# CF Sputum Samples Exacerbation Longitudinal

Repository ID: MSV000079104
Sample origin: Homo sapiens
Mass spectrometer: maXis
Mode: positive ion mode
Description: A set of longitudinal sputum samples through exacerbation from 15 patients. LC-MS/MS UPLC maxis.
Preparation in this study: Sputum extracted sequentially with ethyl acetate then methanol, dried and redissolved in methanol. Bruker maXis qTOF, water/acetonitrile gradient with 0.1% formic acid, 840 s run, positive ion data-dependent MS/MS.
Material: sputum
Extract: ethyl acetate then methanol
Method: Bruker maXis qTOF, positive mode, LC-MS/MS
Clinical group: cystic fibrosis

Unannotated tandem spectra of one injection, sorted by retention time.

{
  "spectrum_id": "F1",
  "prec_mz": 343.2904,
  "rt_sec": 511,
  "x": [341.4046, 341.1643, 313.2314, 301.2077, 301.1352, 267.1759, 265.2777, 265.1304, 264.2689, 264.2077, 262.0511, 256.2619, 227.0242, 223.1189, 185.0725, 184.2342, 184.0775, 163.0767, 140.9580, 124.9965, 97.9921],
  "intensity": [13, 9, 10, 10, 15, 10, 13, 13, 38, 14, 7, 14, 16, 11, 15, 8, 100, 9, 14, 17, 20]
}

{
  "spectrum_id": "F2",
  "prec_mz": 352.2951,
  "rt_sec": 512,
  "x": [350.1888, 313.3089, 311.2866, 311.1321, 309.2113, 304.1785, 287.1991, 266.2594, 265.2746, 264.2710, 257.2696, 256.2749, 225.1001, 224.1844, 222.2309, 221.1641, 212.9196, 198.2237, 194.1899, 186.0807, 185.0785, 184.0757, 175.1167, 150.1311, 125.0004, 110.1087, 98.9813, 97.1056],
  "intensity": [6, 3, 4, 4, 3, 3, 3, 3, 21, 53, 3, 3, 4, 4, 3, 3, 3, 3, 3, 5, 8, 100, 3, 4, 8, 3, 3, 3]
}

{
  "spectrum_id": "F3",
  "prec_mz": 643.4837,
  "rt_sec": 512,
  "x": [643.4866, 641.3401, 599.1476, 584.4070, 548.8279, 497.1719, 479.3055, 474.8239, 466.7704, 455.7174, 449.2572, 431.8680, 410.8590, 366.8743, 353.2568, 345.8636, 342.7284, 325.2211, 300.8762, 279.0419, 260.9537, 242.9347, 237.1104, 234.9273, 216.9256, 158.9654, 138.0526, 104.1073],
  "intensity": [100, 20, 15, 16, 15, 20, 21, 18, 21, 26, 18, 18, 15, 25, 18, 34, 21, 18, 18, 16, 21, 21, 18, 16, 18, 22, 18, 28]
}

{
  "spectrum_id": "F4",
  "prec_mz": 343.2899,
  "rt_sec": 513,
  "x": [341.3996, 341.2930, 341.2672, 331.9274, 324.0808, 324.0557, 311.2760, 304.1785, 301.2146, 286.3263, 284.1147, 265.2756, 264.2701, 240.1201, 235.2630, 222.9435, 211.2068, 186.1408, 186.0892, 185.0861, 184.0737, 175.1114, 166.0638, 150.9589, 149.0260, 136.9278, 125.0054, 113.0540],
  "intensity": [19, 11, 11, 12, 9, 9, 10, 17, 9, 14, 17, 26, 77, 7, 16, 13, 15, 15, 18, 14, 100, 14, 15, 9, 17, 17, 17, 15]
}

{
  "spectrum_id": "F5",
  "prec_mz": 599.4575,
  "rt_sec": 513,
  "x": [599.4534, 597.3028, 596.5056, 596.3887, 595.6162, 591.2577, 589.4781, 543.5117, 516.7939, 503.2655, 467.2564, 452.8499, 409.6900, 396.8850, 392.8749, 358.2796, 339.2298, 337.1948, 328.8851, 327.0613, 320.9677, 317.0860, 292.9052, 266.9710, 252.1811, 208.9482, 200.9566, 106.1130],
  "intensity": [100, 6, 6, 8, 2, 3, 3, 5, 6, 4, 5, 5, 7, 7, 5, 7, 5, 4, 7, 5, 7, 6, 7, 8, 8, 4, 5, 8]
}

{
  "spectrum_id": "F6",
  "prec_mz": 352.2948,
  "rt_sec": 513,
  "x": [345.2458, 313.1962, 308.1798, 306.9408, 284.9170, 266.2775, 265.2751, 264.3112, 264.2713, 264.0071, 257.2692, 256.2667, 238.2579, 236.2347, 225.0971, 222.9121, 222.2249, 218.8880, 200.9312, 194.1927, 185.0780, 184.0761, 183.9102, 183.1310, 166.0664, 125.0015, 104.1053, 95.0845],
  "intensity": [3, 3, 3, 3, 5, 6, 18, 3, 49, 3, 3, 8, 3, 3, 3, 3, 3, 4, 3, 4, 9, 100, 3, 3, 3, 4, 3, 6]
}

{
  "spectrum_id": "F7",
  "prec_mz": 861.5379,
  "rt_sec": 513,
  "x": [859.5043, 858.6342, 858.5778, 820.6399, 816.5800, 796.6080, 795.6152, 795.5217, 794.6148, 793.5569, 792.5883, 791.5845, 771.5510, 757.5463, 734.0405, 727.5629, 726.5640, 725.6749, 725.5624, 723.5637, 719.2340, 666.4806, 615.2128, 576.3654, 529.2923, 523.5981, 404.2779, 336.9391],
  "intensity": [13, 15, 10, 11, 16, 12, 14, 10, 21, 12, 10, 13, 10, 11, 10, 11, 29, 11, 100, 14, 10, 20, 11, 13, 10, 14, 11, 10]
}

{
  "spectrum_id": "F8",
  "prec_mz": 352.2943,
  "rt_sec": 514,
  "x": [350.2337, 305.9270, 280.2733, 266.2784, 266.1230, 265.2727, 264.8227, 264.2716, 257.2799, 256.2669, 236.2409, 230.9301, 226.9522, 224.1784, 208.1291, 186.0807, 185.0822, 184.8452, 184.0757, 184.0262, 178.9084, 166.0627, 165.1597, 133.0708, 125.0019, 123.1212, 109.1023, 93.0692],
  "intensity": [3, 3, 3, 9, 4, 21, 2, 56, 4, 9, 3, 2, 2, 3, 3, 4, 10, 2, 100, 2, 3, 3, 3, 2, 13, 3, 3, 4]
}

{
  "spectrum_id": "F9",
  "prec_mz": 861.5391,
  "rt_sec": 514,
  "x": [861.5359, 859.5859, 858.5132, 816.6027, 808.5720, 795.6341, 794.6384, 794.5972, 793.6143, 792.5813, 791.5781, 733.5176, 727.5718, 726.5734, 725.5642, 724.2331, 709.2188, 682.4876, 668.5065, 667.4915, 666.4906, 599.4838, 561.5499, 559.5097, 503.3012, 447.8999, 367.1564, 158.9654],
  "intensity": [18, 19, 15, 17, 18, 15, 15, 26, 14, 18, 13, 14, 27, 51, 100, 15, 14, 15, 14, 24, 39, 13, 18, 13, 14, 18, 18, 13]
}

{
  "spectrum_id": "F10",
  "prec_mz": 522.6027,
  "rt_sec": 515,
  "x": [522.6019, 503.3325, 497.3628, 449.3120, 398.8262, 395.2097, 371.7622, 371.2635, 363.2656, 362.3596, 362.2725, 344.2776, 339.2921, 321.2423, 319.2052, 308.0191, 307.1989, 300.8831, 299.1216, 285.0749, 282.8815, 270.3047, 266.2529, 255.1194, 241.0307, 240.0306, 207.0996, 158.9729],
  "intensity": [100, 8, 11, 9, 8, 8, 12, 10, 9, 9, 9, 7, 7, 8, 9, 8, 8, 11, 10, 7, 9, 9, 9, 8, 8, 8, 9, 7]
}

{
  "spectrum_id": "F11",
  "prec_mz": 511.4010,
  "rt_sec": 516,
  "x": [511.3995, 509.5894, 508.3591, 507.2111, 506.5972, 505.1156, 492.3776, 482.8369, 475.2056, 465.2710, 428.8582, 422.7392, 405.8119, 403.8538, 381.2891, 381.1880, 364.8339, 362.2778, 354.8636, 332.8890, 304.9218, 260.9473, 251.1298, 240.0276, 185.0807, 184.0762, 168.9849, 162.9446],
  "intensity": [100, 4, 3, 3, 4, 5, 5, 3, 3, 4, 3, 6, 6, 3, 4, 3, 4, 5, 5, 5, 4, 4, 4, 5, 5, 5, 3, 3]
}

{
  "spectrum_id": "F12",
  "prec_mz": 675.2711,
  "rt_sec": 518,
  "x": [675.2673, 673.3625, 642.9390, 642.9048, 642.4431, 633.4375, 617.7725, 604.5476, 561.7574, 543.5195, 542.5007, 534.4467, 491.8302, 466.8736, 425.1446, 419.8960, 409.1423, 409.0659, 408.1528, 407.1460, 399.3192, 381.3007, 376.8679, 360.8874, 257.1483, 226.9462, 184.0750, 97.0233],
  "intensity": [100, 6, 10, 9, 11, 6, 8, 7, 7, 11, 7, 8, 6, 8, 9, 7, 8, 8, 10, 26, 9, 14, 10, 7, 9, 7, 16, 10]
}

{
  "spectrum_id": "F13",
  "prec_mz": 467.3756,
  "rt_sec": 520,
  "x": [467.3763, 462.2238, 459.3785, 436.2007, 371.7660, 365.2370, 362.2574, 355.3361, 339.2225, 331.2244, 323.1965, 322.2347, 321.2281, 290.1342, 274.9545, 257.1451, 255.1162, 240.9195, 233.0733, 197.9688, 183.1741, 172.1220, 161.0322, 158.9679, 140.9651, 134.9994, 123.1190, 107.9682],
  "intensity": [100, 5, 7, 8, 11, 7, 16, 12, 10, 9, 11, 15, 14, 11, 10, 10, 8, 5, 11, 9, 10, 11, 9, 9, 6, 8, 8, 12]
}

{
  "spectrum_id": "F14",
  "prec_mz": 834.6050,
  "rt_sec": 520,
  "x": [832.5773, 817.5961, 816.5828, 777.6051, 777.5107, 776.5696, 774.5905, 773.5226, 768.5959, 766.5806, 764.5565, 750.5292, 725.5696, 709.5215, 526.3432, 497.3139, 493.4825, 492.4853, 474.4790, 462.4582, 424.9148, 371.2673, 333.9501, 264.2681, 244.9769, 236.2346, 229.9814, 184.0755],
  "intensity": [23, 15, 45, 14, 14, 15, 16, 20, 27, 24, 15, 15, 27, 14, 16, 19, 21, 100, 18, 16, 20, 18, 19, 22, 19, 19, 16, 91]
}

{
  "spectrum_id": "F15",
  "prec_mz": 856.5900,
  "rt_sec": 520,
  "x": [856.5862, 822.7792, 809.5160, 792.5629, 791.5990, 791.5601, 790.5898, 785.6284, 765.5207, 763.5232, 758.4010, 752.5916, 732.5262, 725.5840, 725.5501, 720.4514, 717.6390, 710.4066, 707.3015, 699.7740, 666.4890, 642.8489, 638.8586, 534.7595, 516.8935, 511.2890, 184.0743, 150.1311],
  "intensity": [100, 19, 23, 17, 19, 19, 17, 14, 14, 16, 17, 16, 17, 39, 31, 15, 16, 15, 14, 17, 14, 14, 17, 18, 15, 14, 36, 18]
}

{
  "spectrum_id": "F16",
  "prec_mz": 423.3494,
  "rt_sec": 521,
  "x": [423.3487, 421.2469, 420.2876, 376.8485, 365.2446, 362.2725, 359.2646, 346.8451, 343.2010, 340.2239, 314.2255, 306.2612, 297.2830, 280.0734, 264.2729, 262.1478, 258.0395, 253.1428, 240.9185, 222.9435, 222.9049, 222.0292, 180.9583, 172.0645, 145.1018, 125.0032, 108.0923, 104.1053],
  "intensity": [100, 13, 13, 16, 15, 22, 18, 13, 19, 14, 20, 15, 18, 15, 16, 19, 16, 21, 13, 16, 13, 21, 13, 13, 17, 15, 14, 19]
}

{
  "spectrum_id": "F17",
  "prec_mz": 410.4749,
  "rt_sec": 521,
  "x": [410.4747, 371.7592, 371.2667, 371.1638, 363.2618, 362.7628, 361.2278, 357.2383, 343.2297, 340.2259, 339.2248, 321.2142, 295.1969, 264.2731, 258.0514, 248.1488, 242.2871, 240.1540, 240.0377, 239.1373, 236.2407, 215.2726, 184.0724, 180.9559, 166.0638, 163.0182, 162.9472, 135.1093],
  "intensity": [100, 13, 14, 13, 16, 13, 13, 21, 12, 11, 37, 18, 12, 26, 19, 14, 12, 13, 13, 12, 11, 15, 31, 21, 13, 11, 13, 12]
}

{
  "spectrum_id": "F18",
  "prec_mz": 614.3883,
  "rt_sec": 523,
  "x": [522.5330, 521.5148, 520.5150, 504.5134, 502.5040, 431.8680, 411.8763, 368.1486, 366.8705, 366.1470, 353.1598, 304.1612, 266.2788, 265.2767, 264.2686, 253.2822, 205.0913, 204.0907, 187.0788, 186.0795, 172.0932, 171.1078, 168.0678, 139.0583, 138.0566, 126.0559, 115.0369, 96.0592],
  "intensity": [14, 39, 100, 16, 22, 17, 13, 13, 15, 53, 15, 13, 13, 14, 72, 18, 16, 89, 16, 29, 12, 12, 53, 24, 92, 15, 12, 12]
}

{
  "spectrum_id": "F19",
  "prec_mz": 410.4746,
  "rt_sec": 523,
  "x": [410.4749, 400.1866, 387.2346, 380.8268, 371.7553, 371.2827, 363.2694, 362.7816, 358.2428, 354.9610, 339.2233, 323.3897, 321.2166, 302.2829, 264.2760, 258.0427, 244.1273, 241.0462, 239.1527, 237.0889, 222.0322, 198.9728, 180.9590, 162.9481, 141.1613, 140.9580, 123.0417, 106.9964],
  "intensity": [100, 11, 9, 9, 9, 9, 9, 11, 11, 9, 28, 11, 14, 11, 16, 16, 9, 10, 17, 11, 12, 9, 15, 12, 9, 9, 10, 9]
}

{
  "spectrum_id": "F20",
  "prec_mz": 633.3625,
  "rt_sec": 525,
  "x": [631.4855, 631.4505, 631.4055, 631.2005, 598.4046, 572.3970, 567.1951, 526.8455, 506.8122, 480.9190, 477.2251, 476.1432, 445.9898, 434.8966, 430.9212, 428.8376, 427.1536, 409.2470, 389.2384, 383.8894, 381.3201, 362.9336, 294.9387, 274.1729, 239.2450, 226.9524, 207.8823, 157.1214],
  "intensity": [34, 34, 28, 41, 31, 37, 31, 26, 35, 25, 28, 34, 25, 34, 48, 28, 26, 32, 29, 28, 32, 41, 36, 30, 25, 100, 27, 37]
}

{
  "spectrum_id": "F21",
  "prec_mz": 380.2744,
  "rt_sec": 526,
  "x": [372.2919, 362.2005, 357.8127, 351.1915, 342.8427, 340.8813, 331.2063, 330.2327, 329.2136, 324.2062, 313.9080, 313.1997, 301.2077, 278.9023, 262.2477, 244.9178, 242.9285, 231.9444, 226.9522, 209.1180, 124.9943, 100.9016],
  "intensity": [68, 53, 66, 40, 59, 62, 55, 60, 32, 46, 60, 55, 33, 54, 67, 38, 100, 45, 31, 53, 66, 7]
}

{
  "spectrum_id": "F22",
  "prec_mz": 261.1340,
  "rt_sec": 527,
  "x": [254.9446, 244.0869, 231.1994, 200.0070, 198.9669, 193.0822, 112.9926],
  "intensity": [29, 36, 48, 43, 34, 30, 100]
}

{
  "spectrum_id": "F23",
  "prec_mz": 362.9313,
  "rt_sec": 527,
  "x": [361.3564, 361.1975, 361.1635, 315.1505, 301.8885, 300.8803, 283.2364, 282.9217, 268.9388, 254.2555, 226.9561, 219.1325, 212.9255, 210.1900, 158.9980, 158.9644, 135.1183, 129.9850],
  "intensity": [49, 24, 23, 42, 30, 27, 15, 58, 54, 68, 40, 37, 36, 20, 38, 100, 69, 55]
}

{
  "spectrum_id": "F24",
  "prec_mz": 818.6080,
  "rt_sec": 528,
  "x": [818.6038, 816.5928, 816.5065, 815.5850, 809.5036, 808.6215, 783.5992, 782.5845, 778.7265, 761.5370, 759.5361, 758.5242, 757.5235, 752.5410, 725.5459, 724.0028, 717.2286, 689.7389, 689.4672, 627.5408, 613.5521, 556.3366, 553.8561, 439.2445, 222.1300, 185.0792, 184.0740, 146.9866],
  "intensity": [39, 20, 19, 14, 13, 14, 13, 14, 14, 23, 43, 36, 40, 13, 18, 17, 14, 14, 15, 15, 15, 14, 14, 13, 14, 23, 100, 16]
}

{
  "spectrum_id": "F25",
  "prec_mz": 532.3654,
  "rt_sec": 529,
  "x": [532.3629, 530.4147, 530.3688, 529.3427, 526.3569, 520.5786, 519.5030, 496.7948, 492.3335, 469.8412, 453.8288, 442.3281, 398.8779, 390.8538, 389.8001, 372.2574, 371.2750, 361.9052, 331.2135, 330.9130, 312.8828, 311.9365, 265.2730, 263.2575, 253.2854, 249.1562, 235.0707, 226.9492],
  "intensity": [100, 19, 28, 25, 19, 19, 17, 27, 17, 22, 22, 49, 24, 24, 23, 23, 23, 19, 28, 19, 30, 29, 20, 22, 16, 24, 32, 26]
}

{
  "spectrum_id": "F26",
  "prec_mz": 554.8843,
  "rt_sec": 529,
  "x": [553.0930, 551.9936, 520.5287, 511.2575, 478.3431, 445.8469, 434.3116, 430.9172, 426.7752, 424.8369, 421.1326, 420.9692, 415.2922, 412.7815, 404.2739, 398.8779, 376.8910, 363.2960, 357.2407, 352.9089, 339.2298, 321.2138, 309.1273, 298.2755, 280.9134, 264.9555, 216.9226, 158.9729],
  "intensity": [27, 50, 69, 58, 44, 100, 23, 38, 56, 31, 68, 83, 51, 69, 23, 67, 42, 56, 73, 31, 45, 63, 59, 76, 76, 64, 62, 80]
}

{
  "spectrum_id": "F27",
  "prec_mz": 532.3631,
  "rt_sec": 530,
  "x": [532.3674, 529.4343, 529.3793, 516.7939, 502.8950, 501.5213, 472.1952, 465.2195, 451.3055, 422.3669, 398.8779, 397.2375, 390.7712, 389.7215, 385.1890, 371.7708, 371.2679, 362.8712, 339.2225, 330.9155, 330.2509, 329.2506, 328.8959, 319.2123, 301.2215, 265.9639, 258.8970, 107.9641],
  "intensity": [100, 12, 14, 16, 16, 12, 10, 37, 15, 10, 11, 24, 13, 17, 12, 23, 77, 19, 14, 15, 14, 21, 17, 13, 11, 13, 17, 18]
}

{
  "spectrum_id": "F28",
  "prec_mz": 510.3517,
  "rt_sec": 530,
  "x": [510.3477, 508.5297, 508.4354, 507.3366, 507.2783, 495.2745, 489.1635, 465.3826, 465.2390, 453.3625, 449.8100, 449.7805, 445.3722, 443.7901, 443.2243, 433.4286, 390.1577, 372.9873, 371.7644, 371.2687, 364.2108, 362.2611, 347.2678, 333.2813, 233.1614, 209.0518, 207.1340, 200.9538],
  "intensity": [100, 11, 11, 12, 13, 11, 12, 12, 16, 11, 11, 13, 12, 10, 11, 9, 18, 12, 17, 16, 13, 17, 11, 11, 15, 14, 14, 11]
}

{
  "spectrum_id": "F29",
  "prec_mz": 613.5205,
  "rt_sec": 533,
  "x": [611.6195, 582.2765, 571.3690, 571.2881, 557.4074, 553.3645, 548.5016, 520.4969, 511.2485, 494.2253, 485.2846, 484.2417, 477.2295, 398.8620, 380.8656, 366.8667, 349.2065, 331.2498, 330.2488, 329.2464, 316.8734, 265.2601, 264.2724, 253.1048, 240.9102, 228.0419, 204.9572, 145.0490],
  "intensity": [9, 10, 8, 6, 6, 8, 6, 7, 8, 9, 10, 8, 7, 9, 13, 10, 14, 6, 21, 100, 6, 7, 7, 10, 9, 9, 12, 13]
}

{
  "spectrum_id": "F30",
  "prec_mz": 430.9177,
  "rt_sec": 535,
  "x": [429.3240, 428.3390, 367.2632, 339.2225, 321.2067, 319.8776, 311.2936, 293.7148, 292.2840, 228.9594, 209.0806, 179.1507, 176.9783, 164.0847, 163.0233, 158.9657, 148.0001, 90.9768],
  "intensity": [33, 21, 29, 43, 29, 42, 26, 8, 11, 28, 28, 31, 31, 28, 49, 100, 12, 32]
}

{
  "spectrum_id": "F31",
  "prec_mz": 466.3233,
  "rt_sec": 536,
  "x": [466.3250, 464.3828, 464.2155, 456.4612, 427.3603, 425.0666, 424.3407, 421.7127, 401.9004, 382.8412, 371.2694, 359.2560, 342.8611, 340.2239, 330.2399, 329.2499, 305.2416, 295.1559, 288.9218, 279.1815, 263.1315, 262.9264, 230.0207, 226.9573, 194.9395, 193.0849, 140.1440, 137.0652],
  "intensity": [100, 23, 47, 28, 38, 32, 47, 37, 44, 32, 62, 50, 52, 20, 26, 52, 35, 21, 37, 61, 49, 44, 43, 31, 60, 40, 56, 50]
}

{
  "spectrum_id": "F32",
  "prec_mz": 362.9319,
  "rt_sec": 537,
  "x": [361.3677, 361.2806, 361.1862, 361.1597, 360.0184, 359.7428, 349.2808, 323.2251, 318.2779, 300.8866, 278.8923, 276.1273, 264.1397, 226.9556, 225.0404, 185.0455, 159.9765, 158.9652, 132.0077],
  "intensity": [30, 35, 24, 35, 23, 10, 27, 44, 39, 36, 26, 51, 39, 77, 35, 55, 93, 100, 38]
}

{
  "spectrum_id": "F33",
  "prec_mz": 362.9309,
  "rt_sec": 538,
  "x": [361.3223, 361.2391, 327.2269, 317.1250, 306.2264, 303.2040, 301.9300, 300.8935, 294.9439, 292.2601, 264.2627, 247.9294, 247.2030, 226.9560, 179.1374, 158.9648],
  "intensity": [32, 28, 19, 30, 41, 31, 23, 56, 23, 44, 11, 44, 40, 50, 51, 100]
}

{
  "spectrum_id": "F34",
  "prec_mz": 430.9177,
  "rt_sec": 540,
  "x": [429.3859, 429.3294, 429.2580, 407.2365, 383.7802, 382.8996, 322.8638, 292.3044, 279.1549, 250.0649, 230.9936, 226.9522, 224.0086, 223.0921, 220.0261, 213.0126, 184.0748, 178.9989, 158.9669, 114.0018, 112.1227, 90.9778],
  "intensity": [31, 25, 16, 22, 41, 4, 24, 26, 34, 17, 25, 31, 41, 26, 29, 12, 33, 34, 100, 28, 32, 84]
}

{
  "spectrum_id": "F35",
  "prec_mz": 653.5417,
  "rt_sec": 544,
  "x": [629.1771, 621.3328, 618.5153, 617.5193, 601.5157, 600.5169, 599.5115, 525.4714, 423.3409, 349.2734, 339.2883, 338.2783, 337.2758, 335.2611, 325.2705, 311.9295, 303.2396, 265.2568, 264.2821, 263.2336, 243.9439, 237.1901, 226.9489, 208.1808, 175.1483, 149.1336, 97.0958, 95.0875],
  "intensity": [17, 16, 23, 81, 25, 51, 72, 14, 12, 22, 18, 45, 100, 16, 14, 14, 18, 17, 22, 15, 15, 14, 26, 13, 17, 17, 15, 21]
}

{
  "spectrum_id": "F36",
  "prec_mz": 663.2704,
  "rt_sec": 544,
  "x": [660.2825, 643.3015, 630.9155, 624.3541, 623.3091, 622.3228, 621.3137, 582.8770, 565.2573, 540.3798, 532.2543, 518.8092, 510.2186, 492.7840, 471.3436, 458.8668, 414.9030, 391.1451, 345.1681, 336.1833, 335.1840, 294.9473, 271.2053, 242.2001, 237.1165, 226.9582, 207.1111, 159.0733],
  "intensity": [35, 51, 18, 17, 27, 39, 100, 14, 62, 16, 14, 17, 20, 17, 17, 14, 25, 15, 20, 17, 59, 18, 25, 14, 20, 22, 18, 18]
}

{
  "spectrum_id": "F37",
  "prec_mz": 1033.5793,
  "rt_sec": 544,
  "x": [894.7794, 887.7744, 832.5988, 804.7880, 755.8273, 676.5279, 662.3151, 645.3046, 644.3037, 643.8029, 643.3009, 643.2122, 642.6572, 594.8102, 582.8674, 440.8936, 415.2741, 414.2761, 413.3747, 413.2704, 413.1252, 410.3469, 409.3214, 407.2766, 345.2162, 270.9923, 226.9612, 197.9800],
  "intensity": [8, 7, 7, 6, 7, 7, 7, 12, 51, 7, 100, 9, 6, 6, 6, 8, 12, 33, 6, 60, 7, 12, 9, 8, 8, 10, 16, 7]
}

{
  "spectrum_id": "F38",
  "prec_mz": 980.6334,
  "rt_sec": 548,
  "x": [945.0504, 893.5951, 790.7296, 779.5299, 731.2824, 666.4703, 663.8116, 647.2971, 647.0186, 646.3303, 645.3006, 644.2983, 643.3020, 643.1928, 628.7828, 627.3563, 613.8068, 600.7953, 590.4160, 572.3923, 522.5922, 505.8897, 481.9059, 391.0349, 361.3275, 361.1483, 226.9538, 182.0311],
  "intensity": [7, 8, 7, 8, 7, 8, 9, 7, 8, 9, 6, 67, 100, 6, 7, 6, 8, 8, 6, 7, 7, 8, 7, 8, 12, 7, 8, 10]
}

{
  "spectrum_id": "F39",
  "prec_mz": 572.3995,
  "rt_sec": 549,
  "x": [572.3962, 570.4561, 570.3752, 516.3914, 513.3854, 512.3773, 503.3504, 503.3012, 483.2481, 460.2754, 448.1738, 396.8533, 362.8637, 357.2407, 332.8854, 331.2617, 325.8783, 324.8803, 267.1662, 267.1402, 266.1461, 249.1342, 248.1245, 237.0920, 229.9573, 221.1463, 202.1237, 158.9621],
  "intensity": [100, 10, 13, 10, 11, 15, 9, 11, 9, 28, 9, 10, 20, 11, 9, 12, 11, 10, 10, 9, 26, 9, 9, 11, 11, 11, 11, 12]
}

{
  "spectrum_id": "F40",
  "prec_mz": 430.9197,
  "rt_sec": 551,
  "x": [429.3199, 429.2787, 415.2719, 375.3124, 361.2126, 339.2262, 338.2775, 329.2461, 311.2971, 300.8910, 227.8736, 226.9514, 185.0319, 158.9642],
  "intensity": [32, 18, 23, 14, 18, 28, 31, 23, 25, 30, 10, 61, 34, 100]
}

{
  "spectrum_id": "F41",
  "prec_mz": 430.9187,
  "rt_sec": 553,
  "x": [429.3371, 371.2213, 339.2298, 321.2388, 311.3006, 310.2867, 309.1798, 296.1585, 240.0337, 226.9584, 225.9400, 224.9300, 223.0862, 172.1167, 159.1160, 158.9649, 155.1073, 111.1155, 90.9749],
  "intensity": [58, 21, 26, 35, 33, 24, 28, 25, 24, 21, 18, 39, 24, 30, 12, 100, 24, 19, 26]
}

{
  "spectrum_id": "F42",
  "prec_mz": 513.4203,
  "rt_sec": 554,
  "x": [513.4213, 511.3521, 511.3205, 511.0865, 510.5642, 463.3155, 463.2641, 437.2197, 422.8456, 388.2731, 375.3279, 362.9243, 338.3909, 325.1314, 314.8961, 301.1455, 295.1490, 294.2163, 284.9170, 258.9098, 254.2745, 249.1531, 226.9612, 222.9108, 176.0714, 142.9379, 123.0395, 107.9661],
  "intensity": [100, 7, 13, 7, 10, 10, 5, 3, 11, 10, 7, 10, 8, 15, 12, 7, 11, 5, 8, 11, 7, 8, 11, 10, 11, 11, 14, 11]
}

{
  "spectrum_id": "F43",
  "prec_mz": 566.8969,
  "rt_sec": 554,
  "x": [565.2866, 565.2535, 564.5676, 562.8193, 532.8605, 517.8170, 509.3648, 504.2795, 497.3628, 439.1027, 436.8453, 430.8676, 393.2181, 366.9010, 322.8638, 309.3304, 300.8797, 249.1877, 227.9517, 226.9543, 226.7634, 200.9595, 158.9677, 155.1841, 142.0636, 140.9580, 135.0826, 104.1073],
  "intensity": [16, 15, 13, 11, 12, 12, 15, 13, 19, 12, 12, 15, 9, 12, 11, 11, 12, 14, 11, 100, 9, 19, 48, 12, 18, 15, 15, 16]
}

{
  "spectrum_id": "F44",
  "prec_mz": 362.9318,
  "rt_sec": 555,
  "x": [345.3271, 304.2063, 300.8831, 282.8636, 278.2512, 242.0545, 184.0802, 158.9672, 131.0855],
  "intensity": [48, 22, 62, 56, 45, 57, 60, 100, 46]
}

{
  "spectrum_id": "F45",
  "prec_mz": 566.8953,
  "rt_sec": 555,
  "x": [565.3602, 565.3170, 547.3975, 542.3478, 532.3875, 505.3885, 451.8933, 430.8429, 366.8629, 362.9167, 343.2223, 341.1533, 311.3006, 303.2282, 250.2538, 234.9426, 228.9655, 227.9618, 226.9526, 211.0854, 191.1402, 184.0802, 174.1278, 160.9690, 158.9642, 158.9152, 146.9898, 104.1053],
  "intensity": [17, 17, 10, 13, 13, 17, 12, 13, 11, 17, 19, 12, 10, 15, 11, 15, 18, 15, 100, 17, 13, 16, 12, 15, 55, 14, 17, 14]
}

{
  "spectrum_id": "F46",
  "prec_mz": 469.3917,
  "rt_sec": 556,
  "x": [469.3882, 459.6686, 451.5042, 428.8252, 428.2731, 422.3955, 301.2146, 255.2815, 226.9612, 200.9528, 180.1751, 172.1115, 130.1598, 129.9873],
  "intensity": [100, 6, 16, 6, 15, 15, 14, 15, 13, 19, 14, 20, 5, 16]
}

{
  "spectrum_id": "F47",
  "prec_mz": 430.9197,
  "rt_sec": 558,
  "x": [411.3231, 369.1765, 343.1928, 322.8567, 321.2352, 300.8866, 262.8701, 226.9529, 198.0892, 189.1341, 176.9757, 162.9420, 161.0195, 158.9669, 90.9768],
  "intensity": [54, 32, 34, 45, 25, 19, 44, 32, 48, 40, 49, 43, 36, 100, 52]
}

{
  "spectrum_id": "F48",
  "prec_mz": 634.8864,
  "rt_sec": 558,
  "x": [632.5012, 632.4397, 597.7990, 509.3199, 500.8664, 444.8095, 433.3084, 406.8791, 379.2167, 364.8871, 359.1994, 305.1617, 295.0191, 294.9405, 291.1554, 284.7524, 283.8631, 256.9664, 227.2161, 226.9550, 216.9226, 167.9800, 159.1386, 158.9654, 138.0526, 109.1013, 90.9749],
  "intensity": [6, 8, 9, 9, 6, 10, 6, 8, 11, 7, 9, 10, 6, 7, 9, 3, 6, 8, 4, 100, 8, 6, 6, 21, 12, 11, 9]
}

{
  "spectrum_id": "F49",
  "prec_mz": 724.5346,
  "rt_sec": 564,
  "x": [686.2499, 685.2892, 685.2282, 684.2480, 683.2362, 668.4807, 667.4913, 666.4901, 616.7440, 574.7850, 542.4804, 524.8102, 364.2634, 362.2813, 361.2780, 297.1457, 245.2449, 211.1288, 193.1568, 188.1583, 185.0725, 184.0770, 147.1153, 135.1199, 134.1014, 109.1024, 107.0879, 105.0884],
  "intensity": [42, 40, 43, 66, 66, 32, 34, 74, 23, 24, 32, 23, 31, 53, 100, 35, 24, 26, 25, 27, 30, 59, 24, 23, 27, 53, 26, 28]
}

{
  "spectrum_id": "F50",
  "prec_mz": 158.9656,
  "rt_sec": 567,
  "x": [146.0863, 145.0778, 144.0680, 118.0685],
  "intensity": [12, 100, 32, 38]
}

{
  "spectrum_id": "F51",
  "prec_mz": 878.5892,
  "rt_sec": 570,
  "x": [835.5760, 812.6060, 811.6145, 810.6057, 809.5942, 808.6534, 808.5945, 768.5655, 764.7170, 751.5256, 741.6034, 740.8719, 740.5535, 709.5210, 667.0767, 472.9264, 467.9235, 434.4236, 404.9156, 403.2861, 336.9240, 227.9637, 226.9568, 200.9542, 184.1315, 184.0751, 161.1357, 104.1093],
  "intensity": [15, 16, 47, 100, 20, 16, 23, 16, 21, 22, 16, 17, 17, 16, 15, 17, 15, 16, 18, 47, 16, 19, 22, 18, 20, 30, 16, 15]
}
